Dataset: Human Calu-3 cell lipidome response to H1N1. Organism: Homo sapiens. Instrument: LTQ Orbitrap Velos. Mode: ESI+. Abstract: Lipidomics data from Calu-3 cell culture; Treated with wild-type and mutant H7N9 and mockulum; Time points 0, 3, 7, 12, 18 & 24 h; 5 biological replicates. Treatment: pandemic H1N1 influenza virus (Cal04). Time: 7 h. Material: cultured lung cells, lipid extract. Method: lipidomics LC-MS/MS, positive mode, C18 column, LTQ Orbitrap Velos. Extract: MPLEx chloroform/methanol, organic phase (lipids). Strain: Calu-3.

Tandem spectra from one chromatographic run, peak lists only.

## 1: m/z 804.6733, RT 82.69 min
1. (184.031, 100)
2. (185.124, 3)
3. (186.059, 2)
4. (566.449, 3)
5. (632.489, 2)
6. (719.458, 2)
7. (744.444, 5)
8. (745.497, 6)
9. (746.512, 3)
10. (758.717, 3)
11. (761.553, 2)
12. (786.635, 11)
13. (787.600, 11)
14. (790.409, 3)

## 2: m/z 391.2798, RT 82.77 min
1. (71.058, 5)
2. (113.037, 22)
3. (148.942, 79)
4. (166.924, 18)
5. (261.033, 21)
6. (279.079, 100)
7. (331.130, 3)
8. (332.808, 3)
9. (373.228, 10)
10. (374.253, 3)

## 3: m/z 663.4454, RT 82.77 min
1. (439.197, 14)
2. (495.259, 100)
3. (551.320, 69)
4. (607.382, 19)

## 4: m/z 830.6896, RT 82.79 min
1. (183.991, 100)
2. (574.837, 5)
3. (770.606, 3)
4. (812.685, 6)

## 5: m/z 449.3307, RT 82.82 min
1. (142.126, 6)
2. (179.067, 6)
3. (290.991, 24)
4. (323.232, 8)
5. (367.236, 7)
6. (389.191, 36)
7. (390.404, 16)
8. (391.219, 36)
9. (405.817, 13)
10. (407.089, 9)
11. (413.235, 7)
12. (431.238, 100)
13. (432.193, 32)
14. (433.263, 9)

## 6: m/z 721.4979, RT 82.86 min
1. (183.996, 100)
2. (185.031, 10)
3. (397.414, 8)
4. (595.439, 9)
5. (632.990, 8)
6. (661.586, 9)
7. (662.692, 7)
8. (677.163, 6)
9. (680.435, 5)
10. (685.184, 6)
11. (686.345, 5)
12. (702.863, 13)
13. (703.586, 35)
14. (704.469, 15)

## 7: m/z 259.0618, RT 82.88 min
1. (155.064, 10)
2. (156.973, 9)
3. (159.108, 10)
4. (175.117, 21)
5. (185.087, 11)
6. (199.124, 16)
7. (200.075, 15)
8. (203.151, 13)
9. (213.224, 9)
10. (216.086, 21)
11. (217.083, 40)
12. (227.205, 11)
13. (241.045, 100)
14. (242.165, 26)

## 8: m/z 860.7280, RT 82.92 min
1. (184.041, 100)
2. (185.037, 36)
3. (186.093, 8)
4. (558.381, 7)
5. (601.034, 6)
6. (604.447, 7)
7. (638.370, 6)
8. (719.848, 7)
9. (730.427, 10)
10. (786.612, 6)
11. (800.366, 13)
12. (802.267, 6)
13. (842.357, 33)
14. (843.610, 28)

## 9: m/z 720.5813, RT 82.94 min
1. (183.986, 100)
2. (449.337, 3)
3. (579.660, 3)
4. (580.515, 2)
5. (593.437, 2)
6. (594.541, 4)
7. (629.961, 2)
8. (635.107, 3)
9. (660.577, 12)
10. (685.507, 4)
11. (701.259, 3)
12. (702.408, 9)
13. (703.413, 20)
14. (711.448, 3)

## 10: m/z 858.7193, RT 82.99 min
1. (183.939, 100)
2. (185.024, 4)
3. (799.694, 3)
4. (840.672, 5)
5. (841.598, 6)

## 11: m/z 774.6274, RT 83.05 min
1. (184.024, 100)
2. (550.448, 4)
3. (559.729, 3)
4. (587.569, 2)
5. (633.545, 3)
6. (690.881, 4)
7. (712.432, 3)
8. (714.545, 6)
9. (731.512, 11)
10. (743.413, 4)
11. (757.076, 9)
12. (757.901, 8)
13. (772.313, 2)
14. (774.631, 78)

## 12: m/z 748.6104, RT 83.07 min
1. (183.996, 100)
2. (184.983, 5)
3. (186.042, 2)
4. (364.279, 8)
5. (563.566, 6)
6. (607.604, 7)
7. (688.260, 9)
8. (689.422, 3)
9. (712.845, 4)
10. (730.350, 22)
11. (731.533, 8)
12. (738.879, 3)

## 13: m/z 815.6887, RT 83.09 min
1. (184.059, 100)
2. (393.276, 9)
3. (559.339, 23)
4. (697.609, 9)
5. (727.525, 14)
6. (745.819, 7)
7. (755.451, 29)
8. (756.939, 29)
9. (758.424, 10)
10. (772.710, 8)
11. (790.476, 9)
12. (797.638, 83)
13. (798.535, 26)
14. (806.617, 11)

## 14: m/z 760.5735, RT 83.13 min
1. (183.981, 100)
2. (281.099, 4)
3. (431.176, 2)
4. (503.154, 3)
5. (504.263, 6)
6. (505.120, 9)
7. (506.237, 3)
8. (547.309, 8)
9. (619.585, 3)
10. (700.296, 6)
11. (701.460, 4)
12. (702.499, 4)
13. (742.582, 12)
14. (743.541, 11)

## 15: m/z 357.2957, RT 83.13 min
1. (95.084, 7)
2. (115.037, 100)
3. (205.958, 6)
4. (223.991, 7)
5. (224.975, 12)
6. (266.997, 7)
7. (273.972, 10)
8. (287.003, 19)
9. (290.921, 5)
10. (296.918, 7)
11. (314.921, 8)
12. (315.004, 9)
13. (332.932, 19)
14. (350.943, 6)

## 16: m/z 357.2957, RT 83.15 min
1. (115.059, 43)
2. (133.081, 17)
3. (245.095, 100)
4. (253.097, 9)
5. (265.227, 14)
6. (283.269, 30)
7. (297.153, 35)
8. (298.088, 9)
9. (299.167, 12)
10. (315.144, 36)
11. (321.262, 12)
12. (325.182, 10)
13. (339.188, 57)
14. (340.122, 31)

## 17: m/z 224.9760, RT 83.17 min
1. (124.164, 24)
2. (153.180, 19)
3. (156.113, 7)
4. (164.111, 48)
5. (165.133, 48)
6. (182.227, 44)
7. (182.981, 21)
8. (183.951, 30)
9. (187.040, 9)
10. (189.119, 16)
11. (197.250, 19)
12. (206.163, 51)
13. (207.245, 100)
14. (208.177, 70)

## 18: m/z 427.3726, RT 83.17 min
1. (101.058, 42)
2. (111.043, 100)
3. (129.053, 64)
4. (147.063, 7)
5. (185.115, 11)
6. (203.125, 5)
7. (206.962, 3)
8. (234.110, 4)
9. (269.206, 4)
10. (295.147, 3)
11. (300.949, 7)
12. (308.919, 4)
13. (312.916, 7)
14. (427.379, 6)

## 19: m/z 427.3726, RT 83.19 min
1. (110.998, 4)
2. (129.037, 12)
3. (185.058, 3)
4. (269.140, 100)
5. (287.187, 24)
6. (297.264, 3)
7. (315.235, 6)
8. (367.035, 12)
9. (368.052, 3)
10. (369.185, 6)
11. (409.285, 12)
12. (410.278, 6)

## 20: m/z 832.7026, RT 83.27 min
1. (184.008, 100)
2. (185.024, 10)
3. (355.177, 5)
4. (745.694, 3)
5. (772.517, 2)
6. (773.466, 6)
7. (811.381, 2)
8. (814.669, 7)
9. (815.514, 6)

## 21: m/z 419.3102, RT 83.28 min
1. (95.084, 8)
2. (109.100, 6)
3. (117.068, 9)
4. (123.079, 6)
5. (135.078, 33)
6. (149.021, 100)
7. (180.999, 5)
8. (207.967, 6)
9. (224.976, 8)
10. (245.016, 5)
11. (307.109, 5)
12. (318.962, 8)
13. (360.834, 60)
14. (361.169, 5)

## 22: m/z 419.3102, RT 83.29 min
1. (127.083, 52)
2. (149.008, 19)
3. (274.278, 9)
4. (275.104, 100)
5. (293.148, 32)
6. (359.127, 14)
7. (360.336, 5)
8. (361.134, 7)
9. (363.290, 6)
10. (375.205, 3)
11. (377.214, 4)
12. (383.423, 5)
13. (401.234, 31)
14. (402.226, 14)

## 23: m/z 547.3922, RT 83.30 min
1. (95.084, 2)
2. (97.100, 2)
3. (109.100, 2)
4. (123.115, 3)
5. (133.084, 8)
6. (165.089, 3)
7. (179.024, 2)
8. (193.010, 12)
9. (263.016, 13)
10. (292.231, 5)
11. (305.134, 100)
12. (467.215, 3)

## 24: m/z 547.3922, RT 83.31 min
1. (263.131, 3)
2. (277.153, 2)
3. (305.121, 100)
4. (323.129, 23)
5. (417.120, 5)
6. (435.304, 51)
7. (487.119, 9)
8. (488.169, 4)
9. (489.283, 10)
10. (505.231, 2)
11. (511.305, 3)
12. (529.372, 22)
13. (530.326, 43)
14. (530.987, 3)

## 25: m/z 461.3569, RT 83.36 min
1. (97.100, 10)
2. (109.100, 8)
3. (111.116, 8)
4. (137.999, 13)
5. (149.021, 42)
6. (161.998, 7)
7. (179.024, 22)
8. (205.957, 7)
9. (206.980, 6)
10. (222.973, 100)
11. (223.975, 30)
12. (224.975, 15)
13. (403.225, 6)
14. (459.185, 18)

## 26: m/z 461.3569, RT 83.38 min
1. (141.182, 21)
2. (289.101, 25)
3. (303.056, 24)
4. (307.318, 12)
5. (329.139, 8)
6. (401.187, 38)
7. (403.248, 42)
8. (404.381, 10)
9. (405.299, 11)
10. (415.472, 11)
11. (419.455, 8)
12. (443.235, 100)
13. (444.271, 34)
14. (459.222, 8)

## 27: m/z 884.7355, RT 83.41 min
1. (184.050, 100)
2. (558.388, 2)
3. (602.357, 3)
4. (616.638, 3)
5. (618.486, 2)
6. (701.732, 3)
7. (797.436, 3)
8. (799.713, 4)
9. (824.587, 8)
10. (825.744, 9)
11. (826.793, 9)
12. (843.468, 2)
13. (866.788, 13)
14. (867.642, 8)

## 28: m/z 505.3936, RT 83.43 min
1. (421.682, 9)
2. (442.430, 14)
3. (444.352, 13)
4. (445.158, 53)
5. (446.311, 18)
6. (447.231, 36)
7. (460.309, 13)
8. (461.236, 9)
9. (463.906, 17)
10. (469.419, 16)
11. (487.346, 100)
12. (488.213, 79)
13. (489.105, 13)
14. (496.827, 83)

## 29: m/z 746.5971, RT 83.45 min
1. (184.014, 100)
2. (185.063, 2)
3. (547.430, 11)
4. (605.592, 25)
5. (686.172, 5)
6. (686.788, 2)
7. (687.826, 2)
8. (703.666, 4)
9. (710.694, 2)
10. (728.269, 11)
11. (729.056, 9)
12. (729.784, 9)

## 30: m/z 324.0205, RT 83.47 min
1. (263.970, 100)
2. (264.979, 49)
3. (266.100, 5)
4. (268.318, 4)
5. (280.071, 2)
6. (281.196, 3)
7. (305.315, 10)
8. (306.239, 19)
9. (307.189, 4)
